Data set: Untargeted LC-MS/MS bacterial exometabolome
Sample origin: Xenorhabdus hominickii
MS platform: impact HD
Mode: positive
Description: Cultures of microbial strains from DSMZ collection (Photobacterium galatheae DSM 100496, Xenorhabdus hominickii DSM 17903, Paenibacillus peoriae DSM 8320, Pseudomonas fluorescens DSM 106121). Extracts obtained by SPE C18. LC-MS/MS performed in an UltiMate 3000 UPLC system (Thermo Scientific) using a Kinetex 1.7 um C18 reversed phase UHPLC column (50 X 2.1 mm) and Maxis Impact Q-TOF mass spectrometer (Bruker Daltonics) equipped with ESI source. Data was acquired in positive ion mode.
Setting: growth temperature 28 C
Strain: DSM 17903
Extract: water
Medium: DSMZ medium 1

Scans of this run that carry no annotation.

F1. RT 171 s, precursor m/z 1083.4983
strong (>30%): 1083.4984
medium (5-30%): 86.0476 110.0296 230.0897 244.1086 253.1070 328.0974 443.2087 457.1532 474.1798 494.3026 585.2155 737.4052 1025.9647

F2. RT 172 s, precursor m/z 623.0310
strong (>30%): 477.9847 540.0024 623.0320
medium (5-30%): 331.9394 351.9455 393.9597 413.9670 415.9632 455.9816 457.9777 475.9863 541.0045 558.0139
weak (<5%): 353.9433

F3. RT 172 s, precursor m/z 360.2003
strong (>30%): 86.0482 132.0644 155.0840 183.0835 201.0953
medium (5-30%): 72.0291 83.9967 104.9885 116.0310 142.0526 163.0426 184.0669 197.1005 255.0911

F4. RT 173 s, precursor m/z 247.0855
strong (>30%): 130.0265 132.0425 146.0245 159.0584 170.0282 188.0414
medium (5-30%): 115.0126 118.0242 142.0282 143.0358 144.0448 147.0268 160.0431 160.0608

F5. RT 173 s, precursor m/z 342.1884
strong (>30%): 86.0486 132.0634 183.0830
medium (5-30%): 70.0128 72.0294 83.9957 116.0290 138.0547 155.0843 184.0872 197.0995
weak (<5%): 87.0519 129.0273 130.0286

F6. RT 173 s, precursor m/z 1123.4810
strong (>30%): 230.0884 1123.4846
medium (5-30%): 189.0577 226.0941 253.1083 431.1917 439.1378 491.2420 496.2752 610.3078 754.2683 918.4448 1074.5026 1121.5161

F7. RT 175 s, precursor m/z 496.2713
strong (>30%): 70.0129 183.1190 266.0938 351.1897
medium (5-30%): 120.0397 129.0628 169.0286 183.0466 184.1221 211.1181 238.0957 267.0974 352.1940 379.1881

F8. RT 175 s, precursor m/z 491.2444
strong (>30%): 70.0131 120.0400 199.0798 217.1082 227.0787 229.0945 245.1051 344.1686
medium (5-30%): 183.0820 228.0825 247.1086 266.0925 345.1731 491.2471

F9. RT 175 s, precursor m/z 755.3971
strong (>30%): 212.0771 229.1308 440.2430
medium (5-30%): 86.0484 184.0790 213.0798 230.1339 316.1351 343.1848 413.1948 423.2166 441.2455 527.2436 755.3970

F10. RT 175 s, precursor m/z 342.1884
strong (>30%): 86.0482 183.0827
medium (5-30%): 72.0290 83.9968 110.0291 116.0298 132.0624 137.0404 138.0537 155.0836 163.0424 181.0719 183.0448 184.0856

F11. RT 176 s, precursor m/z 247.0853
strong (>30%): 130.0268 132.0419 146.0250 159.0581 188.0416
medium (5-30%): 115.0130 118.0236 142.0281 143.0345 144.0439 160.0422 160.0639 170.0277
weak (<5%): 117.0163

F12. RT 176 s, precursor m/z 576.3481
strong (>30%): 110.0286 183.1200 211.1187 223.1306 251.1283 326.1922
medium (5-30%): 86.0485 116.0296 178.1033 212.1219 229.1321 252.1329 461.2828 576.3499

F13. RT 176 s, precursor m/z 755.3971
strong (>30%): 212.0769 229.1307 440.2430
medium (5-30%): 86.0484 167.0481 184.0782 213.0800 230.1331 316.1351 343.1849 413.1948 441.2460 527.2435 755.3962

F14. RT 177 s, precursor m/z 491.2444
strong (>30%): 70.0129 120.0403 199.0793 217.1085 227.0778 229.0946 344.1694
medium (5-30%): 183.0824 228.0837 245.1067 247.1066 345.1710 374.1593 491.2461

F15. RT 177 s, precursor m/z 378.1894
strong (>30%): 70.0129 86.0490 157.0266 167.0476 212.0768 229.1297
medium (5-30%): 116.0295 125.0303 149.0241 175.0412 183.1180 184.0786 201.0956 309.1295

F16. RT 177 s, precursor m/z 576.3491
strong (>30%): 110.0285 183.1189 211.1172 223.1305 251.1272 326.1928
medium (5-30%): 70.0135 86.0486 116.0296 120.0395 178.1031 229.1312 252.1279 576.3497

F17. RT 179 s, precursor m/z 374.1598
strong (>30%): 116.0289 120.0398 156.0678 231.0889
medium (5-30%): 70.0119 83.9959 86.0482 110.0549 121.0436 169.1017 186.0623 213.0994 215.1102 232.0927

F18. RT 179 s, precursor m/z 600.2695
strong (>30%): 86.0484 102.0104 181.0668 197.1002 209.0653 215.1145 338.1200 423.2164
medium (5-30%): 150.0236 229.1300 263.1204 310.1247 339.1257 424.2203

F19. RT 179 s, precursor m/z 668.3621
strong (>30%): 212.0776 229.1306 440.2427
medium (5-30%): 70.0129 86.0490 116.0282 120.0415 129.0631 155.0469 184.0775 201.0942 427.2453 441.2492 622.0337

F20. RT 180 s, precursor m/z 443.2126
strong (>30%): 110.0281 116.0289
medium (5-30%): 70.0131 86.0472 117.0328 127.0478 129.0614 155.0480 155.0838 171.0442 183.1180 197.1016 198.1037 298.1429

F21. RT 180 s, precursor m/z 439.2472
strong (>30%): 116.0290 197.1000
medium (5-30%): 70.0133 72.0292 86.0485 110.0283 117.0322 120.0393 183.0840 183.1194 211.1171 213.1021 215.1134 225.0988

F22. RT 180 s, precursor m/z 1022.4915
strong (>30%): 924.5115 1022.4910
medium (5-30%): 284.1060 383.1817 397.1992 468.2743 496.2730 497.2752 595.3443 724.3909 793.4144 825.4412 925.5157
weak (<5%): 596.3461

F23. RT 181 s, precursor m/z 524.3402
strong (>30%): 169.1016 197.1009 213.1334
medium (5-30%): 70.0128 86.0491 116.0288 120.0400 170.1047 185.1350 198.1014 215.1097 310.1957 311.2006 312.1754

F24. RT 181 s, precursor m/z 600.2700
strong (>30%): 86.0483 102.0105 120.0410 181.0658 197.0990 209.0654 215.1135 338.1228 423.2138
medium (5-30%): 129.0649 150.0235 226.0947 243.1130 310.1258

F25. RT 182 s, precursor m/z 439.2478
strong (>30%): 86.0481 116.0291 183.0830
medium (5-30%): 70.0130 110.0289 117.0325 155.0834 183.1190 184.0866 197.0978 211.1172 213.0975 229.1312 230.1307

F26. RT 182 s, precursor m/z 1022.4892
strong (>30%): 496.2722 924.5128 1022.4900
medium (5-30%): 284.1068 383.1825 397.1985 468.2730 497.2760 595.3431 724.3942 725.3918 793.4193 825.4443 925.5184

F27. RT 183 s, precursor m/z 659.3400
strong (>30%): 169.0656 227.0783 344.1681 659.3425
medium (5-30%): 120.0405 141.0662 199.0803 217.1082 229.0946 245.1042 298.1370 316.1506 345.1711 491.2443

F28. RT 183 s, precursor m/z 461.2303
strong (>30%): 364.1718 461.2305
medium (5-30%): 84.0325 86.0479 110.0297 120.0414 138.0167 183.0806 187.0776 201.0967 251.0804 285.0692 318.1637 348.1412

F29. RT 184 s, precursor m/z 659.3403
strong (>30%): 169.0650 227.0782 344.1682 659.3415
medium (5-30%): 70.0129 120.0396 141.0655 199.0804 217.1079 229.0958 245.1030 316.1493 345.1715 491.2467

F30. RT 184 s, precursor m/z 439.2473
strong (>30%): 116.0291 183.0831
medium (5-30%): 70.0126 83.9962 84.0323 86.0480 110.0291 120.0407 183.1201 211.1187 213.0986 215.1126 229.1298 279.1294

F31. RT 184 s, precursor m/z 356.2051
strong (>30%): 86.0488 129.0279 132.0643 146.0238 197.1005
medium (5-30%): 70.0123 83.9949 84.0310 87.0518 110.0229 116.0282 120.0036 198.1071 225.1005

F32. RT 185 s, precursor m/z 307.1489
strong (>30%): 120.0405
medium (5-30%): 86.0493 103.0115 105.0265 130.0267 166.0566 213.0764 261.1380 287.0827 307.1505
weak (<5%): 121.0510 131.0123 132.0632 217.1070

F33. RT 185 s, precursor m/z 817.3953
strong (>30%): 229.1301 629.2416 727.2168 728.2253
medium (5-30%): 86.0472 102.0118 129.0601 230.0895 259.0732 468.2405 482.1855 581.3311 630.2400 680.3988

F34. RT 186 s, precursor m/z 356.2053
strong (>30%): 83.9960 86.0486 129.0276 132.0642 197.1004
medium (5-30%): 116.0300 146.0238 169.1031 198.1049
weak (<5%): 70.0148 87.0517 112.0717 130.0306 163.0415

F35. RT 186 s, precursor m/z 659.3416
strong (>30%): 169.0643 227.0787 344.1688 659.3446
medium (5-30%): 70.0138 86.0484 120.0405 141.0643 199.0803 217.1067 229.0926 229.1280 298.1404 345.1703

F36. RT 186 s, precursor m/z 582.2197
strong (>30%): 120.0399 166.0541 245.0699
medium (5-30%): 70.0138 86.0490 116.0287 173.0257 203.0545 229.1322 235.0856 246.0742 281.0938 302.0972 303.0967

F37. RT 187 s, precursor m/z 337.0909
strong (>30%): 110.0284 152.0358
medium (5-30%): 70.0135 83.9968 84.0331 120.0404 153.0389 186.0265 198.0503 214.0259 222.0746 228.0433 292.9697 337.0937

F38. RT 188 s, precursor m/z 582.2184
strong (>30%): 120.0401 166.0542 235.0849 245.0700 281.0944
medium (5-30%): 173.0254 175.0554 203.0548 246.0730 282.0980 302.0963 371.1245 417.1310
weak (<5%): 189.0710

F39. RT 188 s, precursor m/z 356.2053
strong (>30%): 86.0479 129.0254 197.1001
medium (5-30%): 83.9962 87.0525 104.9883 110.0311 132.0663 141.0626 159.9869 169.1027 198.1051 228.0417 239.0039

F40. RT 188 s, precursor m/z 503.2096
strong (>30%): 183.0616 184.0457 229.0730
medium (5-30%): 86.0474 110.0289 120.0403 130.0260 156.0489 159.0572 170.0287 185.0499 188.0411 230.0749 283.1254

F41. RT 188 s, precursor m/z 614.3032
strong (>30%): 86.0481 102.0106 132.0639 197.1000 225.0983 241.0588 243.1122 259.0722 354.1541
medium (5-30%): 83.9954 120.0392 244.1140 261.1227 483.2020

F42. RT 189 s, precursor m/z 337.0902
strong (>30%): 152.0360
medium (5-30%): 110.0284 120.0415 153.0381 198.0490 200.0418 228.0402 292.9695
weak (<5%): 122.0554 129.0636 214.0219 226.1019 229.0445 337.0919

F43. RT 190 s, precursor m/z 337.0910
strong (>30%): 152.0354
medium (5-30%): 84.0314 86.0494 110.0276 116.0289 120.0398 130.0271 147.0771 153.0396 228.0390 240.1069 337.0876
weak (<5%): 70.0109 255.0434

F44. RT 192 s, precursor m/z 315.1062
strong (>30%): 104.9891 149.0245
medium (5-30%): 110.0268 116.9448 150.0286
weak (<5%): 101.9109 129.0663 134.9639 274.9542 292.9645

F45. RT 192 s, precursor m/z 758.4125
strong (>30%): 344.1680
medium (5-30%): 72.0296 86.0488 129.0617 215.1137 217.1088 226.0944 227.0777 229.1300 244.1072 268.1478 345.1702 588.2980 758.4027

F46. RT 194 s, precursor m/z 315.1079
strong (>30%): 104.9895 149.0251
medium (5-30%): 98.9318 105.9921 116.9459 134.9597 150.0282 229.0363 274.9525 292.9720
weak (<5%): 110.0281 144.0447 155.0298 212.9842

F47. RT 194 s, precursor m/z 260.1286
strong (>30%): 98.9304 116.9444
medium (5-30%): 86.0493 110.0290 128.0321 134.9583 146.0822 152.9715 176.9765 182.0888 195.0265
weak (<5%): 66.9998 111.0329 194.9883

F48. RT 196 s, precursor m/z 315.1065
strong (>30%): 104.9895 149.0240
medium (5-30%): 84.0313 98.9310 105.9967 116.9452 129.0640 134.9564 150.0275 176.9559 292.9661
weak (<5%): 120.0383 148.9872 183.0244

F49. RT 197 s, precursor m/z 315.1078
strong (>30%): 104.9909 149.0244
medium (5-30%): 84.0351 98.9328 194.9701 292.9702
weak (<5%): 103.0103 120.0381 148.9023 150.0301 152.1095 176.9563 208.9314 212.9811

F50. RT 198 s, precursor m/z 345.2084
strong (>30%): 110.0288 223.1311 251.1295
medium (5-30%): 70.0123 86.0484 104.9900 111.0355 163.0433 166.0553 178.1063 183.1160 229.1311 230.1336 252.1317

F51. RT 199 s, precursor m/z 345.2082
strong (>30%): 110.0286 223.1304 229.1313 251.1294
medium (5-30%): 70.0121 84.0340 86.0488 104.9896 130.0258 138.0256 155.0574 163.0413 178.1033 252.1304

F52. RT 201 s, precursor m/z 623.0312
strong (>30%): 477.9832 540.0024 623.0313
medium (5-30%): 331.9400 351.9470 393.9601 413.9685 415.9631 455.9802 475.9876 541.0068 558.0137
weak (<5%): 289.9245 353.9438

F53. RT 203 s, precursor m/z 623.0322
strong (>30%): 477.9827 540.0025 558.0145 623.0323
medium (5-30%): 289.9258 331.9387 351.9484 393.9594 413.9671 415.9630 455.9797 457.9744 475.9879 541.0056

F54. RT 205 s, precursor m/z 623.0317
strong (>30%): 477.9822 540.0023 558.0131 623.0319
medium (5-30%): 331.9403 351.9463 393.9615 413.9674 415.9646 455.9816 475.9858 541.0032
weak (<5%): 289.9247 457.9733

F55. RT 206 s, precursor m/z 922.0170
strong (>30%): 922.0183
medium (5-30%): 70.0136 212.0761 226.0894 229.1286 341.1685
weak (<5%): 86.0464 156.0396 213.1048 217.1195 314.1626 326.1890 342.1664 920.3981

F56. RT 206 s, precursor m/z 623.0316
strong (>30%): 477.9834 540.0031 558.0134 623.0319
medium (5-30%): 331.9379 351.9453 393.9594 413.9667 415.9636 455.9797 457.9772 475.9871 541.0056
weak (<5%): 353.9421

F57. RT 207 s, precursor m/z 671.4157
strong (>30%): 473.2709 474.2734
medium (5-30%): 70.0131 86.0484 120.0405 217.1088 244.1040 245.1070 246.1035 279.1467 360.1857 376.2115 377.2137 475.2709

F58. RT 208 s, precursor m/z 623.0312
strong (>30%): 477.9839 540.0027 623.0314
medium (5-30%): 331.9389 351.9459 393.9583 413.9678 415.9633 455.9817 457.9796 475.9877 541.0042 558.0163
weak (<5%): 291.9210

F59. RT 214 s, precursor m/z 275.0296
strong (>30%): 144.0078
medium (5-30%): 85.9576 98.9291 116.0103 116.9462 131.9736 134.9601 145.0182
weak (<5%): 176.9611

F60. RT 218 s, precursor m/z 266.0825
strong (>30%): 120.0037 188.0416
medium (5-30%): 114.9973 121.0076 145.9877 216.0402
weak (<5%): 86.9966 92.0017 146.0240 152.0362 189.0442 217.0446
